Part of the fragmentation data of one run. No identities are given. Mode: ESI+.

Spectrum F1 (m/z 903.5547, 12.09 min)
158.9633:3 226.9521:21 362.9296:13 430.9158:6 459.2196:4 461.2285:3 473.2310:6 487.2519:4 493.2505:2 498.9070:6 515.2450:12 516.2498:9 541.2429:3 547.2698:5 548.2698:4 566.8836:4 575.2637:38 576.2703:13 577.2674:3 593.2846:4 634.8857:15 660.2987:3 661.3037:58 662.3049:25 663.3082:5 702.8708:9 770.8558:8 838.8528:4 871.5206:4 871.5422:4 871.5558:7 872.5378:3 886.5562:3 899.5686:3 899.6548:3 903.5657:100

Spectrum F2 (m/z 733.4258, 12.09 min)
158.9630:9 189.0811:11 226.9505:30 227.1265:6 227.1476:6 268.2950:6 294.9499:7 341.2249:5 351.2348:5 362.9279:16 362.9612:6 387.2423:6 413.3528:6 430.9093:10 431.9216:8 437.1177:5 442.3053:7 448.3322:6 456.8384:7 462.2526:5 498.9019:9 508.2829:12 534.2662:6 535.2697:67 536.2740:34 537.2665:6 538.2912:7 662.4426:6 665.5447:6 683.5628:5 706.4260:6 729.4762:9 730.5310:7 731.5773:8 731.8129:7 733.4337:100

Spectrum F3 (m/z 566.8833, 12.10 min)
120.9854:7 122.0934:8 158.9650:39 158.9910:9 179.0321:9 226.9523:100 227.9521:12 242.2413:8 252.2711:9 265.9621:13 266.2776:7 268.2950:7 280.3059:10 282.3155:14 294.9383:21 326.2688:13 362.9263:65 382.8098:8 394.2016:9 397.1471:8 430.9153:53 431.9111:18 489.3000:7 498.8891:9 500.0565:9 522.5595:15 523.5529:14 530.5244:14 536.3412:8 561.2465:7 563.3703:7 564.3417:8 564.6088:11 564.8572:11 565.3323:13 565.3611:13

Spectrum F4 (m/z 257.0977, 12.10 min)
111.8772:9 190.0951:7 194.1475:9 194.7831:8 215.1032:7 240.1827:6 255.1173:9 255.2009:5 257.1006:100

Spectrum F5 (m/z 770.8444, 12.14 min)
106.0768:11 137.1651:9 158.9645:39 161.0150:10 226.9529:100 227.9611:9 267.1877:9 291.8959:11 343.2462:10 362.9265:43 381.2770:9 430.9189:49 431.2908:11 431.9079:9 469.9869:9 493.2878:9 498.9056:46 499.1266:8 499.4068:10 500.9024:8 516.3290:12 523.2898:8 529.3305:8 566.8909:26 567.9106:9 571.4534:9 593.2043:8 618.6787:8 619.4908:8 634.8717:35 701.4008:8 702.8598:15 745.5009:8 751.4882:10 767.4746:9 768.5841:11

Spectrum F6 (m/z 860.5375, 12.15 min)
130.1024:24 158.9633:43 201.0745:44 214.1351:29 226.9502:43 227.9641:25 243.9356:22 264.2613:31 265.9555:20 294.9335:22 353.2630:25 361.9078:20 362.9164:41 368.0560:23 402.9330:40 420.8153:21 441.3042:59 461.3030:23 464.6733:26 497.3141:26 535.2861:22 551.2015:22 566.8903:23 588.5453:31 603.4911:33 651.8643:24 657.1240:22 672.9318:24 806.5769:21 811.4680:23 838.5755:24 846.5190:21 856.6746:25 857.5919:35 858.0991:25 860.5424:100

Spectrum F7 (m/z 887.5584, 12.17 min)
158.9635:3 226.9498:10 231.1573:3 291.1990:3 362.9224:5 459.2190:5 472.8170:3 473.2412:5 481.9925:3 490.7358:3 498.8998:4 522.5930:4 533.2595:3 547.2691:3 561.3592:3 575.2712:10 576.2646:4 577.2721:3 583.3226:3 593.2694:7 594.2836:3 604.7087:3 606.9327:4 664.9474:3 809.5371:5 809.8750:3 815.5080:6 816.5208:3 827.5498:9 828.5464:6 829.5413:3 867.5927:3 884.4922:3 884.6842:3 885.5917:3 887.5659:100

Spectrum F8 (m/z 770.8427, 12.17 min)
133.9856:9 158.9645:29 159.9673:9 181.8122:10 185.1118:9 226.9514:100 227.9512:8 258.0953:10 272.8387:9 290.9579:10 295.9493:10 362.9260:41 393.1982:9 393.2574:9 405.2872:9 430.9122:77 451.9886:8 473.7046:10 498.9019:40 500.9287:8 566.5677:9 566.8857:30 567.8865:10 568.8154:8 571.0771:8 575.4612:9 601.2681:10 602.4790:9 634.8676:13 635.8899:10 701.3890:10 702.8605:12 767.5359:16 768.4910:10 768.7083:10 770.8459:25

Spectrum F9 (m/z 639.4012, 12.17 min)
130.1591:6 132.1031:5 136.1088:5 137.1300:5 162.0469:4 226.9540:8 229.2790:6 265.9641:5 271.1352:5 282.3152:4 311.2939:4 367.0751:5 371.1628:5 384.2087:4 430.9161:5 431.9355:4 445.1725:4 469.9089:4 482.5476:6 500.3721:4 520.5728:10 530.4343:5 538.3800:4 555.3085:5 569.3087:21 573.8677:5 591.2877:5 597.4819:4 598.4896:5 624.5236:5 626.5297:5 636.4285:9 636.9396:5 637.4090:5 637.4922:6 639.4062:100

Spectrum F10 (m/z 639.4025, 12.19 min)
84.1086:6 131.0622:7 131.1579:6 136.1089:7 171.0644:6 172.1229:5 184.1114:6 187.0749:6 226.9532:16 266.9654:6 281.2763:6 336.9442:6 342.2845:7 362.9348:9 368.9500:5 375.2000:6 400.3184:6 437.1531:6 464.5103:5 497.5982:6 498.8998:7 511.5463:6 569.3208:18 570.2990:6 573.1769:7 573.8298:5 594.9554:7 597.4922:7 626.5051:6 635.3286:7 637.3503:7 637.4009:7 637.4675:8 637.5568:9 637.8394:6 639.4044:100

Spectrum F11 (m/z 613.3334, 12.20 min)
107.9648:43 108.0800:79 123.1005:63 129.9821:44 134.9989:40 177.1251:51 209.0313:43 226.9472:76 229.2882:40 270.9813:38 274.9172:49 282.3172:75 286.0059:46 289.1075:43 300.9901:46 301.1713:55 311.3151:37 312.3027:45 324.9100:37 329.2148:42 330.8056:41 405.3796:41 458.7929:44 473.8998:39 476.2770:37 543.3469:38 545.4877:42 565.9571:37 577.4064:41 609.6769:41 610.3495:100 610.6459:45 611.3289:55 611.3751:45 611.4363:98

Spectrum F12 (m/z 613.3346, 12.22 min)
108.0804:16 109.0845:8 136.0091:7 158.9709:7 165.0198:10 209.0414:8 228.8335:6 256.9554:7 282.0414:8 300.9938:9 312.9926:7 325.2906:8 333.1702:10 337.3282:7 337.8584:7 339.1913:7 340.0166:8 406.9539:8 430.9214:12 496.2631:7 518.4933:7 520.6028:9 529.3720:8 533.7363:7 546.8974:8 547.3070:8 566.5739:10 606.0414:7 609.6582:11 610.3726:11 610.6829:10 611.3163:8 611.3810:18 611.4595:19 611.7039:7 613.3437:100

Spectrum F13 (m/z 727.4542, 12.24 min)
107.9669:5 135.0845:4 186.0121:4 199.1067:5 217.0868:6 226.9539:6 230.9337:4 236.1468:4 254.2761:4 257.0747:5 265.9659:5 284.2953:4 299.0666:4 306.1675:5 311.2977:6 323.2118:5 359.1756:6 373.2788:5 430.9164:10 543.1244:5 587.0400:4 598.4220:5 657.3384:7 657.3798:8 658.3542:4 685.4384:21 686.4362:7 723.4932:8 724.4866:9 724.8012:6 724.9780:5 725.3571:7 725.4177:7 725.4548:5 725.5462:7 727.4603:100

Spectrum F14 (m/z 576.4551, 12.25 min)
157.0869:6 215.1674:7 219.9583:6 254.2859:5 282.3222:6 284.2943:9 301.1768:5 304.9742:7 317.2037:6 318.1296:5 347.1660:6 351.1863:5 352.2613:5 362.9460:6 379.1969:6 421.2279:5 437.2134:5 446.2444:5 447.1825:5 493.2835:5 530.3798:9 534.5498:6 535.3830:5 547.6329:6 558.3740:6 560.6055:5 573.3553:6 573.5262:5 573.5777:6 574.3069:5 574.3408:13 574.5439:5 574.6389:5 574.8508:7 574.8937:5 576.4608:100

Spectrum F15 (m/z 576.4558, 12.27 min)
108.0826:6 165.0145:5 174.9386:5 184.8979:5 201.0828:5 205.1531:4 226.9508:14 234.0866:4 242.9261:4 243.0875:4 265.9638:6 284.3017:6 301.1799:4 304.9704:4 335.2437:4 362.9343:4 440.8762:4 447.9146:4 453.2080:4 454.5097:5 507.8210:5 508.3280:4 534.3743:4 536.3591:4 545.3246:4 572.0763:4 572.4143:5 572.5715:4 573.3392:4 573.4665:6 573.5322:11 573.8380:5 574.3110:4 574.3566:5 574.4235:5 576.4593:100

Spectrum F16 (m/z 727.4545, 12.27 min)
138.0545:4 141.0545:4 168.9545:4 173.0772:4 226.9492:14 243.1371:4 270.2805:4 274.0135:4 285.0942:5 292.3038:5 315.1826:6 331.1892:4 420.8313:4 421.1702:4 463.2411:4 473.3234:4 497.3048:5 500.8886:4 504.2393:4 510.8260:4 522.6202:5 546.3429:4 591.4551:5 645.2972:5 645.4161:4 647.3743:5 648.1088:4 659.3446:4 685.4368:12 686.4394:9 724.5421:4 724.6071:5 725.4501:8 725.5244:8 725.6223:9 727.4572:100

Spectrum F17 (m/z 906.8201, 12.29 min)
130.9892:8 158.9638:17 200.9523:9 226.9519:100 294.9378:14 310.2097:9 362.9284:24 401.9365:11 430.9124:16 498.9023:27 520.2515:11 531.2325:9 535.2950:8 566.8908:24 575.2698:13 592.2687:13 606.9106:12 634.8735:29 661.3142:21 678.4635:8 702.8646:45 703.8646:8 741.8694:9 770.8497:28 771.8621:12 790.8664:9 838.8275:8 843.5157:8 883.6174:8 902.6230:9 903.5658:75 903.8948:8 904.1282:8 904.5701:47 904.9921:9 906.8320:8

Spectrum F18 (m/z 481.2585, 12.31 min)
125.0939:8 162.8946:7 170.1990:6 209.0460:9 209.9448:7 226.9436:6 238.2560:8 254.2930:7 282.3192:7 305.1553:7 307.1787:5 402.2127:7 416.1907:6 437.3846:6 441.2971:6 441.3896:6 442.2998:5 461.2909:6 464.5190:16 465.5179:7 478.4781:7 478.5588:9 479.2497:5 479.3155:6 481.2629:100

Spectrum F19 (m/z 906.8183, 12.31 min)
95.0849:9 156.9449:8 158.9666:9 174.9442:9 226.9525:100 239.9640:8 265.9631:8 303.1976:8 304.9885:8 362.9245:30 430.9156:16 441.3144:9 443.3613:14 460.2239:13 515.2407:13 521.2574:8 559.2467:10 591.2720:12 592.2719:13 593.2971:8 606.2863:11 634.8793:12 661.3013:11 702.8574:18 708.9172:8 751.5570:8 770.8555:32 772.8596:12 774.8749:9 838.8334:10 839.8295:8 852.5125:8 889.3733:8 902.5264:11 903.5684:69 904.5771:25

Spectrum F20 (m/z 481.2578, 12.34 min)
133.0819:4 142.1561:5 156.0734:4 173.0880:5 195.1389:5 196.9949:5 209.0354:4 226.2522:5 244.9627:4 254.2850:12 258.2752:4 265.9532:4 286.3125:9 296.3265:4 315.1019:5 328.3815:4 395.1338:5 404.3708:4 408.4393:5 439.1552:5 441.1135:6 441.2993:29 442.3091:4 443.3149:6 464.5291:8 477.2379:4 478.2207:4 478.2864:7 478.5278:7 479.1704:5 479.2519:4 479.3639:4 479.4710:4 479.5538:5 481.2626:100

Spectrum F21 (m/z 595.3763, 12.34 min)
110.0282:5 155.0705:6 158.9632:5 171.0672:5 186.8927:5 226.9549:25 227.9523:6 237.2401:5 287.1517:5 323.0153:6 328.3310:5 363.9348:5 368.3466:5 391.9291:5 392.4257:5 393.2147:5 430.8615:5 456.8472:7 457.3706:5 492.5486:6 494.5754:5 510.5705:5 523.6773:6 525.2906:18 527.4507:5 529.3112:5 538.5921:6 544.5311:5 577.7274:5 579.5946:5 592.6863:5 593.3587:5 593.4542:7 593.6335:10 593.8448:5 595.3824:100

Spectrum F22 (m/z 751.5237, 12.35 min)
123.1205:9 158.9660:9 160.9899:8 226.9501:17 244.9720:10 265.9687:8 270.0977:9 294.9406:9 362.9289:8 381.1103:8 430.9324:8 455.3103:8 477.3167:9 504.3207:9 519.8812:8 523.2629:11 569.0395:10 583.2755:7 597.3956:9 640.9301:7 682.4398:9 683.4205:10 684.4309:11 685.1304:8 685.5056:10 693.3508:7 709.3797:100 709.4852:8 710.3816:71 711.3787:45 712.3788:11 713.3871:14 736.3029:9 747.8534:20 748.8603:12 751.5290:29

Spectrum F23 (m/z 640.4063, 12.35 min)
151.1451:10 158.0639:9 158.9760:12 171.0620:13 213.1288:14 265.9590:10 271.1520:10 294.9406:18 299.3181:13 301.1735:12 305.0996:12 312.3241:10 336.9190:9 375.2158:16 395.1809:14 402.3403:13 437.2346:10 469.9269:13 473.9869:13 511.5648:12 533.0098:12 566.8781:11 569.2247:11 569.3148:43 569.3610:12 570.3163:17 570.3696:10 579.3311:14 603.0566:11 633.8001:10 637.4852:11 638.3649:17 638.4182:11 638.6027:13 638.6772:14 640.4094:100

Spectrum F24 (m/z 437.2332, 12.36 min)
158.9631:3 169.2003:3 174.0787:4 184.8957:3 223.1276:3 265.9744:4 295.8121:3 299.9616:3 301.1745:5 314.3702:3 320.8645:5 322.0066:3 351.0999:5 353.8762:3 391.2625:3 395.1998:2 397.1385:3 406.2283:3 434.2052:5 434.2415:3 434.2831:8 435.1634:3 435.2287:3 435.3129:3 437.2358:100

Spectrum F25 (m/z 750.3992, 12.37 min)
158.9639:4 178.1143:5 215.8127:6 226.9545:9 247.8237:6 251.1926:4 411.1740:5 430.9135:6 466.5493:4 470.2883:5 497.3189:5 498.3081:7 513.2485:5 554.8514:5 561.4106:5 611.5057:4 631.4338:5 653.3113:8 683.4340:6 684.4330:6 691.4520:4 693.3448:15 694.3577:8 705.0361:4 709.3820:100 710.3838:64 711.3793:68 711.6758:4 712.3847:29 713.4079:6 746.8501:22 746.9458:5 747.4230:6 747.8506:15 748.4949:5 748.8398:7

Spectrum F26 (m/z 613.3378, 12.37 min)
108.0805:9 129.9865:7 161.0855:8 226.9507:8 232.1720:8 233.2255:9 255.2318:9 262.1073:8 264.2609:7 268.2946:8 269.9957:7 270.3032:8 282.3168:17 283.2689:10 283.3224:8 298.3128:8 310.2761:7 315.0517:9 339.9975:7 354.3369:9 362.0776:9 362.1534:7 417.8395:7 419.2035:7 526.3484:10 544.5344:7 546.4635:8 565.5539:7 584.8662:8 610.4449:11 610.5169:12 611.2978:8 611.3322:11 611.5451:11 611.8216:7 613.3375:100

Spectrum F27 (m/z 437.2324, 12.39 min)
183.0964:4 184.8908:3 226.9548:3 231.0901:4 234.0372:4 235.0553:5 252.8648:4 252.8869:4 265.9552:4 266.9786:5 290.9911:4 315.1656:7 321.8595:4 368.0395:5 371.1732:3 371.8292:4 372.1554:3 389.3665:4 434.2781:4 435.1335:4 435.2066:3 435.2529:4 435.2912:5 437.2359:100

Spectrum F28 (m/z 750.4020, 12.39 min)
683.4268:3 693.3499:5 709.3782:100 710.3795:40 711.3792:52 712.3804:17 747.8481:8

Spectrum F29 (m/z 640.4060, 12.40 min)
109.1048:12 129.9862:9 185.1627:10 192.0338:9 199.1396:11 201.0681:11 218.0753:11 226.9458:9 294.9324:9 301.1797:12 310.9244:11 346.7828:9 375.1909:9 388.2559:10 389.2840:9 395.1793:11 403.3171:13 404.3890:9 432.9069:9 434.7806:10 438.8029:11 447.9176:9 498.8981:9 569.3165:23 569.5640:10 570.3176:16 573.1368:10 575.3688:9 579.3093:9 593.4688:11 636.4054:9 637.3589:10 637.4576:10 638.4130:12 638.5310:9 640.4083:100

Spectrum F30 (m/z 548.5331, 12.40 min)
155.0673:49 158.9653:58 196.0204:41 226.9458:82 243.9447:46 245.0955:42 265.9649:39 269.1553:44 276.9416:46 296.2875:38 298.3431:40 425.2101:52 459.4267:41 463.2570:49 465.2407:47 470.4297:47 479.2606:38 481.2626:100 482.2687:73 488.7524:45 489.5315:39 503.2368:69 508.5330:73 515.3056:39 520.4326:37 529.3904:61 533.5451:38 544.3243:46 544.7841:37 545.3392:56 545.4346:39 545.5031:39 545.5905:59 548.5346:80

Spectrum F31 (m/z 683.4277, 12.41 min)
122.0931:4 135.0887:4 147.1197:4 148.9358:3 168.0190:5 209.0422:4 226.9545:7 227.9574:4 243.1180:5 273.1801:4 273.9405:4 339.2708:3 371.4150:4 379.9169:3 383.3384:5 390.2588:4 392.3375:5 419.2274:8 421.3409:3 437.1538:4 464.4232:3 476.1584:4 529.3244:5 534.3318:5 542.9279:4 560.5990:4 611.8494:5 614.3348:4 622.0280:3 623.0459:3 672.4550:4 679.7362:6 680.4592:4 680.5266:4 681.4152:5 683.4300:100

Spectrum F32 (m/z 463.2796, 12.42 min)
98.0316:11 149.0694:10 158.9616:20 226.9530:43 242.2833:15 244.9804:11 256.2627:16 256.9673:13 295.1993:13 316.1827:12 329.1669:12 330.1715:11 362.2210:12 373.1008:13 377.1908:13 393.2093:31 394.1577:15 394.2043:10 394.2320:13 414.8987:10 423.2673:11 453.2834:18 460.2977:20 460.8017:11 461.2273:11 463.2802:100

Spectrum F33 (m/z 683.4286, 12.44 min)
106.9680:5 111.0469:5 122.0991:6 158.9654:9 159.9682:5 170.1022:5 189.0504:6 226.9531:12 243.1801:5 252.8871:5 265.9666:5 315.1926:4 343.0757:5 347.1613:7 362.9222:4 381.2876:4 430.9146:5 433.2510:4 443.2421:5 493.5562:5 529.3153:5 550.8403:5 566.8556:4 601.2816:4 607.4023:5 613.3422:9 614.3345:12 617.8802:5 618.3949:6 643.3939:4 679.4458:6 679.6028:4 679.8868:4 679.9595:4 681.3829:6 683.4294:100

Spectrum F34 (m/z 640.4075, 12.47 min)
135.0031:17 226.9496:36 254.2842:14 259.1321:18 260.0807:12 264.2733:18 268.3005:18 299.2966:13 301.1721:13 340.2941:13 375.2179:15 384.2817:14 397.1971:15 401.9313:14 418.2253:20 427.3634:12 435.0380:14 469.9205:21 473.9025:15 492.4333:13 527.3798:14 548.6326:13 553.3230:15 555.2441:17 562.4615:15 569.3178:33 570.3118:29 573.8422:13 591.2829:13 595.5361:13 610.3583:16 637.0248:19 637.2592:26 637.4050:20 638.6014:15 640.4099:100

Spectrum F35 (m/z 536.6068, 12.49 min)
122.0952:8 129.9880:11 141.0639:10 158.9670:18 191.1719:8 197.9818:10 198.9856:12 226.2451:8 226.9521:24 229.0619:8 254.2883:8 265.9641:26 266.9466:10 270.3185:8 277.1024:9 283.1081:8 299.2864:8 317.1145:11 335.8559:8 345.6725:8 389.1670:8 400.9631:8 401.9443:18 426.7966:9 439.2000:9 469.8869:8 480.4988:8 492.2708:8 494.5273:12 495.5313:8 533.5769:13 534.3279:13 534.3785:8 534.5764:8 534.8341:9 536.6098:100

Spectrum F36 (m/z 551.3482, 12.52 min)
112.0530:9 122.0967:9 177.1129:8 179.9744:9 188.0654:8 199.0964:8 220.9847:10 226.9441:11 254.2753:8 265.9537:9 267.9634:9 270.3142:7 279.9669:7 280.9969:8 282.3129:9 284.2927:9 287.1455:8 298.3518:9 331.1684:9 430.9026:8 444.4762:7 481.2617:32 482.2684:10 483.2390:9 492.5394:8 493.5707:9 509.5226:9 512.0551:7 516.2656:8 548.3173:8 548.4105:11 548.4851:12 549.3328:8 549.4628:8 549.5664:7 551.3515:100

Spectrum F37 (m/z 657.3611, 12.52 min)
122.0922:8 130.9995:9 144.0785:9 144.1024:8 146.0778:8 158.9633:9 209.0438:10 226.9485:14 243.9334:8 252.8740:9 268.9612:9 312.3074:9 320.8623:8 375.1966:9 385.8848:10 402.9353:10 417.2670:9 446.3470:10 451.8876:9 455.8563:9 461.2390:8 487.1890:10 492.5490:8 498.8910:10 525.8286:10 529.3303:10 547.3158:8 593.8064:9 624.3344:10 634.8765:10 647.1614:8 654.4230:22 654.5950:8 655.3650:10 655.5629:11 657.3591:100

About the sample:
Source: Cyanobacteria
MS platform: maXis
Preparation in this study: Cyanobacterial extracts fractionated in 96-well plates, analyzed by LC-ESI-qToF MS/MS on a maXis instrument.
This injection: method: LC-ESI-qToF MS/MS, maXis
Title: Cyanobacteria
